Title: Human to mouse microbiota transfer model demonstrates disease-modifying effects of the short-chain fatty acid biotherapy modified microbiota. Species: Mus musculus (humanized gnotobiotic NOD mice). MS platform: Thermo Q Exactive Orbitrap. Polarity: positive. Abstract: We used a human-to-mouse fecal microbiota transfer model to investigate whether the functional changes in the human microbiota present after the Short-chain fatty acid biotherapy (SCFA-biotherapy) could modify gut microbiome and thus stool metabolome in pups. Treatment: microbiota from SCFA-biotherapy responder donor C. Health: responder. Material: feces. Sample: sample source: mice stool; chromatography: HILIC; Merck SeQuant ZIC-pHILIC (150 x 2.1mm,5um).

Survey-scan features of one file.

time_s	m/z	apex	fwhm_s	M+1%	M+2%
207	283.2638	4.7e6	19	-	-
207	263.2373	4.5e6	45	21	-
207	318.3007	4.4e6	16	22	-
207	327.2324	4.0e6	22	-	-
207	314.2691	3.5e6	15	23	-
207	356.2880	3.3e6	23	-	-
207	337.2740	3.1e6	24	-	-
207	396.3115	2.7e6	29	35	-
207	362.2696	2.4e6	22	-	-
207	483.2719	1.8e6	23	-	-
207	339.2892	1.5e6	31	-	-
207	570.3382	1.2e6	13	-	-
208	394.2931	3.1e6	64	24	-
208	441.2626	1.7e6	22	-	-
208	376.2600	1.6e6	35	-	-
208	354.2722	1.5e6	24	-	-
208	425.3422	1.4e6	63	-	-
208	456.2815	1.2e6	27	-	-
208	504.3300	1.1e6	28	-	-
209	278.2203	1.5e6	20	-	-
209	329.3248	1.5e6	55	-	-
209	695.3082	1.4e6	52	-	-
209	462.3622	1.2e6	34	-	-
209	429.3389	1.1e6	42	-	-
210	680.4796	2.5e6	20	-	-
210	464.3804	1.7e6	39	-	-
210	526.3141	1.6e6	18	37	-
210	312.2540	1.5e6	20	-	-
210	572.3990	1.4e6	23	-	-
210	378.2655	1.1e6	52	-	-
211	946.5284	2.7e6	34	71	-
211	447.3835	1.9e6	40	-	-
211	296.2308	1.6e6	27	-	-
211	553.3340	1.2e6	5	-	-
211	189.1279	1.2e6	62	-	-
211	457.2571	1.1e6	24	-	-
212	597.3292	5.3e6	28	40	-
212	279.1590	2.7e6	71	-	-
212	660.5051	1.7e6	22	-	-
212	465.3932	1.5e6	48	-	-
